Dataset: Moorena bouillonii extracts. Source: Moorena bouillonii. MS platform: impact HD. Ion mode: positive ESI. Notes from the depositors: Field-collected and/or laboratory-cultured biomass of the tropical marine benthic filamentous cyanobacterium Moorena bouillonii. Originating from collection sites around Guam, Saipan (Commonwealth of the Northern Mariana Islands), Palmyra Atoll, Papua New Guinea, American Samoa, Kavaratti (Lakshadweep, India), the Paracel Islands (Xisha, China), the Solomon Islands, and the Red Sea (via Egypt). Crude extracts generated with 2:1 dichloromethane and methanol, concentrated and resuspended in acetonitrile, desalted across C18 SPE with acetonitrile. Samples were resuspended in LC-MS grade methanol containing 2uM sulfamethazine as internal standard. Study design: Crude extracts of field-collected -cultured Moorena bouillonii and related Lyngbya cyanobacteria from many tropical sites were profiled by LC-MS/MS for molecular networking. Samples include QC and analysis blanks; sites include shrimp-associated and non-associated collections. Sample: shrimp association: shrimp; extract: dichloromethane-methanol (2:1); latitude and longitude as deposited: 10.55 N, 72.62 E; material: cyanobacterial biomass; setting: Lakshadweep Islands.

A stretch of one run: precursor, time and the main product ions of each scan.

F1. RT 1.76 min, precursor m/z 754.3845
99.0146 = 10, 164.0855 = 50, 230.1007 = 7, 262.1302 = 31, 290.1280 = 100, 291.1302 = 17, 322.1187 = 11, 403.2164 = 61, 404.2202 = 14, 435.2074 = 17

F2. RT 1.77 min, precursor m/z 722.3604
99.0149 = 18, 164.0857 = 100, 165.0891 = 12, 262.1306 = 13, 263.1338 = 2, 290.1270 = 88, 291.1300 = 16, 403.2167 = 28, 404.2200 = 7

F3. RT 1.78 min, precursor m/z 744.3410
282.0771 = 22, 284.0745 = 8, 310.0735 = 15, 312.0716 = 4, 312.1101 = 7, 423.1630 = 13, 424.1653 = 4, 425.1612 = 4, 455.2059 = 7, 744.3424 = 100

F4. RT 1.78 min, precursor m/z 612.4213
84.9974 = 37, 100.0828 = 30, 156.1163 = 31, 171.0807 = 37, 199.0784 = 41, 224.1482 = 38, 275.1038 = 9, 298.1898 = 14, 326.1867 = 100, 327.1903 = 17

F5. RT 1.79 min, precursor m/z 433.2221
86.0660 = 10, 135.0561 = 38, 164.0853 = 100, 165.0899 = 21, 192.0832 = 43, 275.1039 = 6, 320.1314 = 22, 325.1557 = 4, 343.1720 = 6

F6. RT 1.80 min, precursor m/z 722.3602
99.0150 = 19, 164.0858 = 100, 165.0891 = 12, 262.1306 = 14, 263.1341 = 2, 290.1271 = 90, 291.1306 = 16, 403.2167 = 29, 404.2197 = 8

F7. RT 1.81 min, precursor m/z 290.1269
99.0151 = 54, 100.0192 = 3, 121.0383 = 3, 132.0562 = 4, 149.0602 = 8, 164.0856 = 100, 165.0890 = 11

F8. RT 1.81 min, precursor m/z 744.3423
282.0769 = 3, 310.0735 = 2, 312.0726 = 1, 312.1105 = 7, 313.1123 = 1, 423.1623 = 2, 424.1634 = 2, 455.2047 = 6, 456.2068 = 2, 744.3428 = 100

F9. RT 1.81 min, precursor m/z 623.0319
114.0640 = 14, 142.0625 = 18, 393.9636 = 16, 413.9703 = 11, 455.9826 = 15, 475.9904 = 16, 477.9854 = 29, 540.0041 = 80, 558.0158 = 25, 623.0317 = 100

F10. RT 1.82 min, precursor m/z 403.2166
99.0149 = 26, 121.0381 = 4, 164.0855 = 100, 165.0892 = 10, 262.1296 = 3, 290.1267 = 9

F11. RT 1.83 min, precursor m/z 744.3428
277.1402 = 1, 282.0764 = 1, 312.1099 = 7, 313.1128 = 1, 381.1504 = 1, 424.1615 = 2, 455.2043 = 6, 456.2074 = 2, 646.3016 = 1, 744.3426 = 100

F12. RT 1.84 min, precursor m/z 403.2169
99.0148 = 22, 121.0384 = 4, 164.0858 = 100, 165.0896 = 12, 262.1306 = 3, 290.1261 = 9

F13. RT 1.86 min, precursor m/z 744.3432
277.1405 = 1, 282.0776 = 1, 312.1104 = 7, 313.1131 = 1, 381.1503 = 1, 424.1619 = 2, 455.2047 = 6, 456.2079 = 2, 646.3034 = 1, 744.3423 = 100

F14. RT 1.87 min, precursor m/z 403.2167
99.0151 = 19, 121.0390 = 3, 164.0856 = 100, 165.0890 = 12, 262.1307 = 3, 290.1262 = 8

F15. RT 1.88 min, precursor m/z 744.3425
277.1407 = 1, 304.0994 = 1, 312.1103 = 8, 313.1132 = 1, 381.1485 = 1, 424.1613 = 1, 455.2046 = 6, 456.2075 = 1, 646.3034 = 1, 744.3422 = 100

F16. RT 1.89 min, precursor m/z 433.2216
86.0648 = 6, 135.0555 = 30, 136.0605 = 4, 164.0856 = 100, 165.0880 = 11, 192.0828 = 48, 193.0872 = 8, 220.0794 = 5, 289.0867 = 4, 320.1334 = 15

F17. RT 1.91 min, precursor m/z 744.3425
277.1404 = 1, 312.1097 = 6, 313.1129 = 1, 381.1511 = 1, 424.1622 = 2, 455.2047 = 6, 456.2076 = 2, 646.3059 = 1, 741.8378 = 1, 744.3419 = 100

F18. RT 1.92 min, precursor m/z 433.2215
86.0659 = 5, 135.0556 = 30, 136.0585 = 2, 164.0854 = 100, 165.0885 = 10, 192.0830 = 56, 193.0859 = 4, 220.0810 = 3, 320.1324 = 15, 321.1347 = 2

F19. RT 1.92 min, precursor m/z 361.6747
86.0652 = 5, 99.0148 = 74, 114.0642 = 99, 115.0676 = 6, 135.0558 = 10, 142.0623 = 38, 164.0854 = 100, 165.0886 = 11, 192.0831 = 22, 320.1328 = 11

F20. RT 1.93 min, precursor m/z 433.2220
86.0662 = 9, 135.0564 = 14, 149.0602 = 4, 164.0854 = 100, 165.0894 = 9, 192.0831 = 35, 193.0867 = 4, 220.0821 = 3, 320.1309 = 9

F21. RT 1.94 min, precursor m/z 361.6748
86.0651 = 6, 99.0148 = 74, 114.0642 = 98, 115.0675 = 6, 135.0557 = 10, 142.0622 = 38, 164.0854 = 100, 165.0887 = 10, 192.0828 = 21, 320.1326 = 10

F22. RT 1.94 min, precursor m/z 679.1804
121.0748 = 46, 157.0561 = 34, 184.0229 = 74, 201.0511 = 100, 357.0956 = 38, 383.0769 = 40, 401.0885 = 52, 585.1595 = 55, 621.1353 = 71, 623.1329 = 49

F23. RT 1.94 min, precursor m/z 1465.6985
744.3419 = 100, 745.3452 = 43, 746.3461 = 14, 747.3472 = 3

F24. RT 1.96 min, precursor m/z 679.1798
121.0749 = 60, 157.0559 = 36, 184.0232 = 77, 201.0513 = 100, 357.0960 = 46, 383.0776 = 38, 401.0886 = 57, 585.1597 = 56, 621.1354 = 69, 623.1351 = 52

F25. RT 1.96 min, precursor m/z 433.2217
86.0657 = 8, 121.0385 = 4, 135.0571 = 19, 164.0858 = 100, 165.0857 = 10, 192.0826 = 63, 193.0877 = 10, 220.0809 = 5, 320.1334 = 16, 321.1472 = 3

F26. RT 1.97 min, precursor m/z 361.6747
86.0653 = 6, 99.0150 = 79, 114.0642 = 100, 115.0677 = 6, 135.0555 = 10, 142.0624 = 40, 164.0855 = 97, 165.0892 = 11, 192.0829 = 22, 320.1320 = 11

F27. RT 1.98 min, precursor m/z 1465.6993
744.3430 = 100, 745.3463 = 41, 746.3493 = 12, 747.3447 = 3

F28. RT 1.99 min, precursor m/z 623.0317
331.9442 = 10, 393.9641 = 20, 413.9713 = 13, 415.9667 = 13, 455.9828 = 17, 475.9896 = 20, 477.9854 = 34, 540.0043 = 88, 558.0149 = 29, 623.0320 = 100

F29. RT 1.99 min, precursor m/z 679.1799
121.0749 = 47, 157.0559 = 41, 184.0231 = 78, 201.0510 = 100, 357.0959 = 45, 383.0769 = 40, 401.0881 = 55, 585.1598 = 59, 621.1365 = 69, 623.1342 = 49

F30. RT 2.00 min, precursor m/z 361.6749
86.0654 = 8, 99.0151 = 81, 114.0640 = 99, 115.0686 = 5, 135.0565 = 8, 142.0623 = 34, 164.0855 = 100, 165.0896 = 11, 192.0829 = 21, 320.1313 = 10

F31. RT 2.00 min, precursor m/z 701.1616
563.1496 = 21, 565.1518 = 8, 607.1428 = 46, 608.1440 = 18, 609.1382 = 17, 665.1843 = 100, 666.1869 = 34, 667.1835 = 51, 668.1854 = 14, 701.1611 = 67

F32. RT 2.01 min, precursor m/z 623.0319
331.9449 = 11, 393.9645 = 20, 413.9711 = 14, 415.9667 = 12, 455.9829 = 17, 475.9899 = 19, 477.9857 = 34, 540.0045 = 86, 558.0154 = 28, 623.0312 = 100

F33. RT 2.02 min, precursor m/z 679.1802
121.0752 = 53, 184.0232 = 88, 201.0513 = 100, 357.0938 = 51, 383.0768 = 42, 385.0930 = 33, 401.0881 = 55, 585.1608 = 60, 621.1355 = 61, 623.1337 = 50

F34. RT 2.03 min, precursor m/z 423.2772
137.0308 = 3, 229.0620 = 5, 323.2192 = 98, 324.2239 = 23, 423.2784 = 100

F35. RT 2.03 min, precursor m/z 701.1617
326.1898 = 11, 563.1523 = 14, 607.1426 = 42, 609.1382 = 11, 644.0142 = 14, 665.1885 = 100, 666.1867 = 24, 667.1818 = 36, 699.3880 = 15, 701.1621 = 46

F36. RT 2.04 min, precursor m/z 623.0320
331.9444 = 11, 393.9637 = 18, 413.9712 = 12, 415.9668 = 12, 455.9831 = 17, 475.9899 = 20, 477.9861 = 33, 540.0044 = 84, 558.0153 = 26, 623.0320 = 100

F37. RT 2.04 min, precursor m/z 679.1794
121.0750 = 58, 157.0557 = 35, 184.0237 = 92, 201.0516 = 100, 383.0765 = 40, 393.0755 = 35, 401.0887 = 58, 585.1608 = 58, 621.1357 = 61, 623.1341 = 54

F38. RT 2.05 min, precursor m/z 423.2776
130.9761 = 3, 229.0597 = 3, 323.2222 = 80, 324.2226 = 22, 325.2271 = 3, 423.2768 = 100

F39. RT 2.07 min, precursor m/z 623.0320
331.9442 = 11, 393.9644 = 21, 413.9713 = 12, 415.9665 = 12, 455.9832 = 17, 475.9902 = 21, 477.9858 = 33, 540.0043 = 85, 558.0151 = 28, 623.0316 = 100

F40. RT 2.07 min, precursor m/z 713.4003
377.1867 = 9, 409.2143 = 12, 550.2761 = 7, 568.2851 = 11, 569.2921 = 5, 582.3016 = 16, 583.3058 = 5, 600.3112 = 8, 681.3740 = 7, 713.4006 = 100

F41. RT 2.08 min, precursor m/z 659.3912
124.0852 = 34, 132.0775 = 31, 163.0891 = 40, 164.0866 = 75, 272.1523 = 75, 288.1475 = 25, 316.1433 = 100, 317.1480 = 30, 346.1733 = 18, 496.2659 = 44

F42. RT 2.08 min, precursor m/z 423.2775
130.9786 = 4, 207.0827 = 5, 323.2209 = 72, 324.2217 = 11, 421.2094 = 5, 423.2777 = 100

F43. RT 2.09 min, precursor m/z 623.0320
331.9449 = 11, 393.9638 = 19, 413.9725 = 11, 415.9668 = 11, 455.9828 = 16, 475.9904 = 17, 477.9863 = 32, 540.0040 = 84, 558.0147 = 26, 623.0316 = 100

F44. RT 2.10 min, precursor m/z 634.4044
156.1143 = 3, 224.1479 = 16, 239.0740 = 60, 240.0783 = 7, 246.1332 = 6, 366.1800 = 48, 367.1834 = 10, 479.2703 = 21, 480.2703 = 7, 634.4037 = 100

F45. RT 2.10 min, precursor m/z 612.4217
84.9972 = 36, 100.0831 = 35, 156.1161 = 39, 157.1205 = 5, 171.0809 = 40, 199.0788 = 53, 224.1488 = 9, 298.1913 = 17, 326.1868 = 100, 327.1911 = 20

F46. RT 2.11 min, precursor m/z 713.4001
377.1869 = 14, 409.2128 = 17, 550.2753 = 6, 568.2877 = 13, 569.2946 = 5, 582.3036 = 17, 583.3090 = 6, 600.3148 = 12, 681.3759 = 5, 713.4011 = 100

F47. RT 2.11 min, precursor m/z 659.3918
124.0856 = 37, 132.0771 = 26, 162.0699 = 20, 163.0898 = 33, 164.0858 = 61, 272.1527 = 45, 288.1487 = 26, 316.1454 = 100, 317.1484 = 23, 496.2640 = 24

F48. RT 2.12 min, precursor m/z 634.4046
224.1479 = 17, 239.0741 = 70, 240.0806 = 8, 246.1317 = 6, 366.1811 = 51, 367.1847 = 13, 479.2694 = 22, 480.2700 = 7, 632.3858 = 5, 634.4036 = 100

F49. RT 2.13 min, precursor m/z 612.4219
84.9971 = 41, 100.0831 = 39, 156.1157 = 38, 171.0812 = 45, 199.0785 = 49, 224.1472 = 7, 298.1898 = 16, 324.1716 = 6, 326.1870 = 100, 327.1891 = 17

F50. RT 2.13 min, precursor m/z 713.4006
164.0851 = 5, 377.1878 = 9, 409.2131 = 16, 550.2717 = 5, 568.2873 = 11, 582.3035 = 16, 583.3068 = 6, 600.3153 = 10, 681.3691 = 7, 713.4016 = 100

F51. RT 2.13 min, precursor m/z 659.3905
121.0382 = 27, 124.0859 = 34, 132.0770 = 27, 163.0903 = 28, 164.0862 = 86, 272.1503 = 62, 288.1486 = 18, 316.1435 = 100, 317.1445 = 16, 496.2628 = 32

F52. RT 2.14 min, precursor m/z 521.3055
131.0220 = 4, 135.0548 = 12, 192.0838 = 14, 265.1281 = 12, 279.1454 = 18, 280.1501 = 4, 286.1320 = 7, 331.2076 = 3, 413.3362 = 4, 521.3065 = 100

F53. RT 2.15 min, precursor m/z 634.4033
224.1492 = 23, 237.0555 = 4, 239.0739 = 75, 240.0790 = 8, 246.1322 = 5, 366.1813 = 59, 367.1847 = 12, 479.2678 = 21, 480.2715 = 7, 634.4052 = 100

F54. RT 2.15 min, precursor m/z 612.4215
84.9974 = 46, 100.0830 = 39, 156.1161 = 36, 171.0805 = 39, 199.0789 = 48, 224.1484 = 10, 298.1896 = 17, 324.1695 = 7, 326.1866 = 100, 327.1881 = 18

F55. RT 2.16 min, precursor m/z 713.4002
359.1761 = 4, 377.1838 = 11, 391.2052 = 4, 409.2152 = 14, 550.2711 = 5, 568.2864 = 9, 582.3041 = 17, 600.3143 = 12, 681.3749 = 5, 713.3994 = 100

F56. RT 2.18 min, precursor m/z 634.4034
224.1486 = 17, 239.0739 = 65, 240.0777 = 8, 246.1343 = 7, 366.1808 = 57, 367.1853 = 9, 479.2695 = 22, 480.2732 = 5, 632.3889 = 7, 634.4044 = 100

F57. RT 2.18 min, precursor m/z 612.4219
84.9975 = 49, 100.0829 = 33, 156.1160 = 39, 171.0806 = 44, 199.0780 = 54, 296.1739 = 7, 298.1919 = 15, 324.1703 = 14, 326.1860 = 100, 327.1914 = 22

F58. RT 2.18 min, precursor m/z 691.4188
99.0151 = 26, 121.0389 = 20, 134.0714 = 30, 163.0894 = 42, 164.0860 = 100, 260.1139 = 49, 316.1430 = 42, 496.2654 = 26, 627.3662 = 21, 660.3622 = 19

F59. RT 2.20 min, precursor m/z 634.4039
224.1492 = 13, 239.0738 = 57, 240.0769 = 9, 246.1316 = 8, 366.1815 = 47, 367.1849 = 12, 479.2689 = 19, 480.2729 = 8, 632.3881 = 11, 634.4028 = 100

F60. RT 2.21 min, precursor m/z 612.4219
84.9979 = 33, 100.0834 = 35, 156.1162 = 45, 169.0641 = 11, 171.0809 = 45, 199.0782 = 51, 224.1471 = 13, 324.1708 = 14, 326.1862 = 100, 327.1921 = 12
